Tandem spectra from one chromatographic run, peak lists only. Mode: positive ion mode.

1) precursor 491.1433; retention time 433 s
strong (>30%): 251.0712 265.0832 386.1107
medium (5-30%): 159.1165 219.9800 229.0856 248.0583 259.0974 260.0979 264.1000 267.0943 278.0646 330.0538 370.7869 371.1059 386.1579 395.1196 479.5394

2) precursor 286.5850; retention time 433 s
strong (>30%): 229.0833 266.0661 275.0761
medium (5-30%): 118.9241 139.0251 161.0349 177.0404 179.0718 186.0842 189.0098 231.0650 248.0571 256.0716 257.0676 263.0090 265.0320 266.0913 268.0632

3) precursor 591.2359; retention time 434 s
strong (>30%): 345.2406 349.1409 350.1461
medium (5-30%): 121.0870 125.0582 221.1828 229.0826 243.1672 263.0553 265.0883 266.0722 281.0717 312.0227 315.0511 351.1312 357.3372 365.1139 380.1093

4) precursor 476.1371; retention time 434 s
strong (>30%): 251.0689
medium (5-30%): 229.0855 252.0690 252.9213 266.0670 269.0757 273.0467 289.1515 313.0264 371.0972 375.2185
weak (<5%): 119.8593 223.0790 239.0347 275.1659 349.0580 446.0958 451.0976

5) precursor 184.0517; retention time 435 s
strong (>30%): 97.9679 134.0205 161.0361 161.9488 170.0410 182.0556
medium (5-30%): 98.9704 143.0261 143.0865 143.9523 144.0272 159.9656 161.9692 163.0295 165.1242 173.0451 177.0533 180.0474

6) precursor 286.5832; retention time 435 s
strong (>30%): 229.0858 266.0711 275.0742
medium (5-30%): 90.9768 99.0406 109.1036 113.0557 131.0831 169.7976 185.0544 196.0531 205.0638 209.0455 230.1472 238.0523 248.0651 248.1971 263.0762

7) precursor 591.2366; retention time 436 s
strong (>30%): 349.1396
medium (5-30%): 184.1042 229.0862 243.0639 244.1733 244.9036 257.0581 262.9302 265.0869 266.0813 275.0816 293.1394 314.0790 349.0993 350.1465 371.1039 387.1104 476.1296

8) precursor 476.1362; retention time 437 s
strong (>30%): 251.0688
medium (5-30%): 229.0803 252.0698 269.0812 371.1070 380.1022
weak (<5%): 245.1194 257.0587 267.1080 292.0956 303.0500 368.3950 421.2758 431.0976 474.1827

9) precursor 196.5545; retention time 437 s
strong (>30%): 152.0305 161.0366 170.0417
medium (5-30%): 112.9929 134.0201 143.0243 150.0155 151.9864 155.0857 161.0004 171.0430 174.0429 175.0424 179.0459 182.0562 184.0587 185.0486 193.0561

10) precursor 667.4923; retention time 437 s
strong (>30%): 345.2396 346.2459 349.1435
medium (5-30%): 125.0604 147.1143 243.1740 312.1038 375.3893 399.1136 401.1131 403.1263 405.1858 407.3576 417.1190 429.1218 441.0923 496.0288 510.1753

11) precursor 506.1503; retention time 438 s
strong (>30%): 251.0682 281.0787
medium (5-30%): 252.0708 259.0974 265.0861 269.0814 282.0841 299.0939 305.0883 401.1079
weak (<5%): 249.1779 273.0735 280.1255 283.0706 333.0679 378.1793 392.1072 442.9605

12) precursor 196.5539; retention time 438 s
strong (>30%): 152.0307 161.0361 170.0412 179.0475 182.0502 193.0570
medium (5-30%): 134.0170 143.0262 144.0943 150.0121 152.1549 155.0322 171.0414 177.0484 181.0288 184.0490 191.0552 193.2206

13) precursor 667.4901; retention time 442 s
strong (>30%): 243.1767 345.2399 349.1434
medium (5-30%): 101.9085 125.0583 202.9401 254.9532 308.0545 330.1118 346.2487 349.0654 350.1409 390.0954 411.1031 417.1242 429.1202 435.1307 544.4525

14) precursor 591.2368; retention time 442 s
strong (>30%): 349.1401 350.1493
medium (5-30%): 81.0372 104.0773 153.0977 229.0842 230.0933 265.0883 303.0543 333.0140 335.1273 345.2329 348.9087 351.1491 361.2281 367.1693 384.1017 440.5038

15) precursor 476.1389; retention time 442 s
strong (>30%): 251.0673
medium (5-30%): 229.0838 252.0624 269.0815 371.1021
weak (<5%): 150.9012 215.9405 245.1148 275.0728 362.7757 379.2186 380.1057 383.1089 388.6580 433.1562

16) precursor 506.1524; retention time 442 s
strong (>30%): 251.0667 281.0770
medium (5-30%): 229.0856 259.1002 265.0866 269.0740 282.0840 299.0930 371.1094 401.1020
weak (<5%): 249.1046 251.1861 252.0880 331.0388 368.7785 382.0977 385.0973 439.0298

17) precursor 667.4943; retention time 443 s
strong (>30%): 345.2401 349.1418
medium (5-30%): 81.0321 125.0547 133.1042 217.0459 243.1685 248.0140 273.0637 277.0757 310.0384 321.0148 346.2463 350.1477 434.6626 437.1862 441.6541 451.1104

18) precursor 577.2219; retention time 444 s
strong (>30%): 349.1428
medium (5-30%): 345.2391 346.2462 350.1448
weak (<5%): 125.0550 321.1617 351.1526

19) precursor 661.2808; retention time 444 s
strong (>30%): 403.1914
medium (5-30%): 234.9267 259.0918 292.0472 297.0450 305.1229 313.1041 313.1503 323.1044 324.1619 334.1158 335.1234 390.2191 401.1221 404.1852 411.8607 423.9206 457.1585

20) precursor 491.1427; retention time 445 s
strong (>30%): 265.0818
medium (5-30%): 169.0115 176.0365 229.0876 251.0628 253.1119 259.0971 265.0145 266.0798 267.1040 289.0385 289.0712 290.0804 377.1136 379.1193 386.1102 402.1410 471.3363

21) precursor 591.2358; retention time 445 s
strong (>30%): 349.1375
medium (5-30%): 81.0289 170.0211 182.9117 211.0735 217.1113 244.9145 267.1047 269.9727 307.0593 330.1750 337.1003 345.2452 346.2486 350.1433 353.1113 362.1018 381.0948

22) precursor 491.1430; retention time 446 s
strong (>30%): 259.0944 265.0821
medium (5-30%): 93.0678 159.0388 214.0164 230.0895 251.0879 260.1018 263.0601 267.0928 269.0839 275.0745 281.0733 337.1041 362.0695 377.1025 386.1054 387.1037

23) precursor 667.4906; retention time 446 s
strong (>30%): 81.0305 345.2383 349.1442
medium (5-30%): 141.0274 211.0785 213.0539 218.9232 229.0914 243.1718 259.0970 333.0427 346.2409 350.1606 442.1450 505.1807 540.6617 544.6968 547.5002

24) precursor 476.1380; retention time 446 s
strong (>30%): 251.0673 269.0761
medium (5-30%): 155.0011 172.0809 187.0428 229.0839 243.0654 243.0880 249.0463 252.0703 266.0667 270.0814 291.1340 314.9628 371.1014 382.1421 401.1204 414.0110

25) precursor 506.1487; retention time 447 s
strong (>30%): 251.0676 281.0793
medium (5-30%): 259.0997 260.0966 265.0824 269.0799 282.0764 299.0916 401.1142
weak (<5%): 161.0338 213.0502 243.0835 280.9539

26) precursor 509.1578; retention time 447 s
strong (>30%): 251.0692 281.0789
medium (5-30%): 252.0691 265.0762 269.0743 282.0818 299.0910 401.1251
weak (<5%): 229.0502 229.0866 253.0720 266.0878 272.0725 280.1297 281.0321 281.1704 290.0723 415.1128

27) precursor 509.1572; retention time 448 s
strong (>30%): 251.0685 281.0794
medium (5-30%): 252.0689 265.0830 269.0809 281.1715 282.0834 299.0883
weak (<5%): 229.0872 281.0264 283.0904

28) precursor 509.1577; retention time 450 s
strong (>30%): 251.0672 281.0787
medium (5-30%): 252.0721 265.0866 269.0822 282.0799 299.0860 402.1174
weak (<5%): 189.1296 270.0826 281.1680 386.1086 400.0995

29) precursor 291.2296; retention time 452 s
strong (>30%): 251.0687 252.0749 291.2300
medium (5-30%): 121.0229 158.9954 163.0319 209.0592 211.0730 212.2655 230.0824 257.0606 265.0615 266.0701 267.0689 268.0650 269.0804 275.0751 285.0430

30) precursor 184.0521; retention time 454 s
strong (>30%): 129.0685 159.0335 161.0361 170.0392
medium (5-30%): 109.0993 118.9420 119.0130 126.0453 141.9644 142.0740 150.0113 150.0638 156.0882 156.1381 160.0470 164.9895 177.9806 182.0505

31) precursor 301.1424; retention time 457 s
strong (>30%): 175.0410 231.1054 290.0775 301.1380
medium (5-30%): 128.9549 181.1274 187.0404 217.9927 229.0829 232.1053 243.0604 243.0981 263.0457 266.0517 277.0888 281.0817 283.0937 293.8047

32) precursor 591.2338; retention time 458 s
strong (>30%): 349.1410
medium (5-30%): 179.0651 185.0593 190.9970 229.0910 242.9703 265.0768 335.1321 345.2406 350.1404 369.1095 371.1006 420.1382 437.9701 449.1737 475.1525 485.1460 548.8794

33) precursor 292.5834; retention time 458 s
strong (>30%): 251.0684
medium (5-30%): 96.0625 198.0522 224.0714 227.0721 229.0434 238.0364 242.0819 252.0641 267.0322 269.0802 270.0756 271.0808 272.0613 276.1025 278.0543 281.0786 290.0826

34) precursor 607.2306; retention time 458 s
strong (>30%): 349.1411
medium (5-30%): 281.0783 346.2430 350.1436
weak (<5%): 125.0562 243.1734 345.2403 351.1455

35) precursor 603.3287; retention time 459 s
strong (>30%): 345.2415 349.1425
medium (5-30%): 81.0290 125.0571 243.1703 244.1762 281.0785 346.2446 350.1537 491.1444
weak (<5%): 269.1516 279.1183 335.0786 346.2008 348.0275 361.0640 371.1049 386.1046

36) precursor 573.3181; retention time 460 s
strong (>30%): 243.1730 345.2413 349.1419
medium (5-30%): 125.0568 229.0795 244.1759 248.0662 250.9709 259.0967 327.1551 338.0946 346.2436 350.1436 379.0730
weak (<5%): 247.0951 261.1823 308.0721 317.0258

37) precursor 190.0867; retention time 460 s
strong (>30%): 190.0858
medium (5-30%): 118.0559 121.0647 121.9668 130.0627 149.9569 176.0680

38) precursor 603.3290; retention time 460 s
strong (>30%): 345.2414 349.1413
medium (5-30%): 81.0316 125.0583 243.1713 244.1733 281.0804 346.2443 350.1445
weak (<5%): 275.0722 299.0923

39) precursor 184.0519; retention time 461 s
strong (>30%): 97.9698 113.9652 130.9660 134.0185 143.0244 152.0303 161.0360 170.0377 173.0455
medium (5-30%): 124.0733 128.0593 131.0021 140.0271 142.9591 160.9801 164.0629 179.0500 182.0474

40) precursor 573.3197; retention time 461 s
strong (>30%): 243.1740 345.2399 349.1406
medium (5-30%): 81.0307 123.1191 125.0566 126.0611 151.0343 160.9270 183.0975 269.0822 319.1948 346.2455 349.0590 350.1540 361.0552 379.0735 549.0916

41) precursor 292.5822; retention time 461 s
strong (>30%): 251.0653
medium (5-30%): 111.0713 139.0149 203.0837 213.0800 226.9140 231.0697 251.1247 252.0642 252.9536 253.0158 256.0526 266.0578 268.0772 269.0783 271.0035 280.0817 285.1244

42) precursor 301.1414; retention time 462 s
strong (>30%): 175.0407 301.1435
medium (5-30%): 107.0830 109.0966 159.9815 169.0642 184.0736 195.1031 199.0729 203.0858 214.0620 231.1020 259.0964 267.0127 272.9912 281.0806 290.0804 299.0865

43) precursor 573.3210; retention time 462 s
strong (>30%): 345.2421 349.1396
medium (5-30%): 81.0309 125.0561 172.0206 197.0752 243.1728 251.0674 272.0979 315.1630 328.1539 345.2009 346.2419 349.0624 350.1269 379.0715
weak (<5%): 187.0266 313.1761

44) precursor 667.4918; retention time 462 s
strong (>30%): 345.2371 346.2439 349.1403
medium (5-30%): 81.0295 125.0575 140.9896 141.0256 229.0873 243.1774 244.1745 297.0720 317.0346 332.1106 332.9767 343.2207 350.1448 401.1056 429.1224

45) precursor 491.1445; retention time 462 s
strong (>30%): 259.0997 260.1009 265.0867 267.0984 281.0751
medium (5-30%): 84.9595 181.0881 231.0513 251.0665 260.0573 268.9503 274.0696 275.0713 303.0515 324.1111 351.1013 386.1070 390.0974

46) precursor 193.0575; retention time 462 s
strong (>30%): 135.0399 152.0275 161.0365 179.0490 193.0552
medium (5-30%): 107.0085 118.0352 133.0432 134.0186 143.0248 151.0117 156.0298 161.0114 164.9146 173.0419 182.0589 184.0755 191.0510

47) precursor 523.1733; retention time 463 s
strong (>30%): 265.0836 281.0768
medium (5-30%): 163.1499 264.9547 267.0695 267.1039 282.0818 295.1107 299.0894 307.0468 315.1074 331.2147 411.1319 412.0504 420.1328
weak (<5%): 261.0022 361.0467 437.1344

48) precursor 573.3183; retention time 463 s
strong (>30%): 345.2406 349.1412
medium (5-30%): 81.0322 95.0834 125.0575 243.1749 244.1813 343.2227 345.1916 346.2449 349.0617 350.1419 362.0588
weak (<5%): 261.1820 327.1591 335.0782 364.0742 551.0326

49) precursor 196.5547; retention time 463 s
strong (>30%): 152.0321 161.0345 170.0403 179.0477
medium (5-30%): 89.0627 121.0374 123.0438 129.0665 136.0750 142.0771 142.9687 143.0248 155.0864 157.0657 171.0405 173.9679 182.0566 185.0631

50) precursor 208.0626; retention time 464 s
strong (>30%): 84.9598 143.9980 165.0226 185.0504
medium (5-30%): 82.9445 110.0080 115.0551 125.9857 128.9502 141.0703 149.0131 160.1467 161.0682 175.0043 176.0434 194.0538 194.0913 203.0585

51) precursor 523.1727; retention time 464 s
strong (>30%): 265.0857
medium (5-30%): 198.0529 207.1055 229.0765 251.1364 266.0856 267.0765 267.1052 281.0767 299.0850 311.0602 315.1112 362.0963 401.1207 410.1275 433.0555 435.0248 480.0909

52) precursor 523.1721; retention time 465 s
strong (>30%): 265.0831 281.0798
medium (5-30%): 167.0115 221.0319 266.0889 267.0901 268.0933 282.0857 357.0794 371.1090 385.1536 393.1732 412.3546 481.0360 521.1393
weak (<5%): 163.1464 205.0468 333.0810

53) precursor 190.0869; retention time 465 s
strong (>30%): 190.0863
medium (5-30%): 91.0368 103.0526 105.0670 117.0539 124.9904 145.0503 145.0974 146.0636 158.0278 159.0342 168.0466 169.0100 176.0317 185.0106
weak (<5%): 119.0367 132.0498 175.0063

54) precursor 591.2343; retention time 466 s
strong (>30%): 349.1405
medium (5-30%): 183.0993 243.1761 265.0830 267.1166 281.0730 304.0578 350.1507 371.1061 396.0647 397.1126 468.0573 495.1752
weak (<5%): 188.0586 189.9192 231.0307 345.2357 370.8124

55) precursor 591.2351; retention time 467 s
strong (>30%): 265.0850 349.1367
medium (5-30%): 183.0974 243.0335 259.1677 266.1198 336.1357 345.2417 350.1558 351.1461 352.2628 369.0350 369.0904 372.0946 388.1346 399.1148 409.1030 552.1060

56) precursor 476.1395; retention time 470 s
strong (>30%): 251.0692
medium (5-30%): 229.0876 245.1118 248.0599 252.0674 269.0762 371.1008 380.1129
weak (<5%): 145.0372 251.0084 254.0531 287.9440 292.1076 329.9744 330.1184 333.0707 348.9195 439.1233

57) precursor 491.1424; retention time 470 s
strong (>30%): 259.0958 265.0803 266.0850 386.1095
medium (5-30%): 228.0992 229.0197 242.0658 244.0439 245.0854 248.0587 251.0629 260.1021 267.0822 271.1079 272.3128 309.0840 418.3795 444.2274

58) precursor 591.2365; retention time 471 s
strong (>30%): 243.1709 349.1457
medium (5-30%): 169.9905 229.0959 259.1794 265.0823 282.8770 312.9452 345.2358 345.2565 350.1544 361.2464 364.1459 371.0876 377.9604 474.1497 476.1321 497.1675

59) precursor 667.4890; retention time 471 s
strong (>30%): 243.1722 345.2388 349.1429 350.1418
medium (5-30%): 81.0309 109.0260 125.0579 168.0940 244.1783 272.0720 313.0476 327.1108 346.2440 401.1141 417.1157 441.1385 450.6531 620.3107

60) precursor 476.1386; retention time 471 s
strong (>30%): 251.0661
medium (5-30%): 213.0520 229.0916 252.0739 259.1004 269.0810 351.1401 371.1007 372.1048
weak (<5%): 139.0075 160.1196 171.0383 269.1421 350.1106 352.0829 362.1290 362.1689 387.2921

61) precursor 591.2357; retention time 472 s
strong (>30%): 349.1410 350.1416
medium (5-30%): 99.0833 157.9053 183.0997 201.0475 243.1756 251.0536 265.0957 266.7331 266.9749 267.1039 332.0582 333.2538 345.2394 374.0851 419.0412 588.1229

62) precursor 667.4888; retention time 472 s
strong (>30%): 125.0578 243.1727 345.2439 349.1442 350.1455
medium (5-30%): 81.0315 126.0606 163.1515 183.0851 187.0495 259.1033 330.1175 340.3520 343.2246 346.2688 386.1086 411.1321 435.1424

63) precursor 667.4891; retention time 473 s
strong (>30%): 345.2389 349.1407
medium (5-30%): 81.0310 122.1028 125.0580 203.1841 243.1731 339.3008 345.1970 346.2475 350.1422 362.0569 401.1213 429.1237 433.0804 438.6872 558.0511 621.9641

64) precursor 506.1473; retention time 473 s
strong (>30%): 251.0672 281.0783
medium (5-30%): 252.0735 265.0812 269.0795 282.0737 299.0899 401.1019 402.1205 403.0533
weak (<5%): 259.0908 263.0287 267.1120 272.1268 274.0737 379.0682 386.1011 437.1866

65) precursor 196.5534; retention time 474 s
strong (>30%): 152.0316 161.0363 170.0411 179.0489 182.0512 193.0551
medium (5-30%): 89.0587 89.9619 106.0232 124.0356 129.0172 134.0170 142.9716 143.0250 155.0869 164.0417 173.0445 183.0575

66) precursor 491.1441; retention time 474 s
strong (>30%): 265.0842 267.0972
medium (5-30%): 148.0686 227.0666 251.0677 259.0966 260.0916 263.0672 266.0868 281.0741 285.0462 303.0476 322.0470 386.1094 387.1331 401.1304 416.0416 423.1007

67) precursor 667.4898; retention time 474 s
strong (>30%): 243.1750 345.2397 349.1413
medium (5-30%): 141.0193 163.1479 207.0735 244.1711 247.0648 313.1997 320.1824 343.2249 345.1437 346.2454 352.0492 409.2108 411.1028 424.2234 540.0952

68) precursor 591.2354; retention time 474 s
strong (>30%): 345.2417 349.1432 350.1408
medium (5-30%): 81.0324 120.9386 208.7750 243.1643 250.9281 252.2754 259.1671 267.0372 267.1144 333.2104 335.2151 337.1058 347.2436 349.0971 371.1029

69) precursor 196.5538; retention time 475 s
strong (>30%): 134.0185 152.0301 161.0363 170.0416
medium (5-30%): 89.9608 128.0631 133.0405 143.0253 155.0245 155.0807 172.7865 173.0455 175.0553 179.0384 182.0528 183.0786 193.0547 194.0555

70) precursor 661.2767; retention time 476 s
strong (>30%): 335.1252 403.1860
medium (5-30%): 159.0302 177.1164 229.0863 244.1392 265.0850 333.0586 337.1266 349.1637 390.1133 404.1803 420.1729 438.1976 494.9593 520.0325 533.6487 539.5172

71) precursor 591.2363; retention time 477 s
strong (>30%): 349.1410
medium (5-30%): 107.0866 125.0557 142.0180 188.9122 212.0708 229.0886 243.1721 259.0965 265.0827 266.0685 266.0972 346.2504 350.1432 460.2003 463.0566 475.6774 476.1325

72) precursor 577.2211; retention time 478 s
strong (>30%): 349.1421 350.1455
medium (5-30%): 125.0569 243.1749 321.1500 346.2452 351.1552
weak (<5%): 81.0296 229.0534 244.1768 281.0787 299.0888 323.1499 345.2492

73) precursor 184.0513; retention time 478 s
strong (>30%): 97.9686 112.9706 117.9365 120.0161 140.0477 141.9589 143.0255 161.0367 162.0081 168.0560 168.9941 170.0460 179.0486 182.0507 184.0528
medium (5-30%): 109.0654 159.9773

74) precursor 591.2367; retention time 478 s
strong (>30%): 349.1425
medium (5-30%): 121.9915 187.0733 213.1599 243.0607 243.1735 264.1108 266.0815 332.1652 345.2428 350.1458 351.1575 371.1013 386.1083 431.2105 459.0087 476.1300 479.2920

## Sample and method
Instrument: maXis 4G
Method: maXis 4G LC-MS
Run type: blank
Data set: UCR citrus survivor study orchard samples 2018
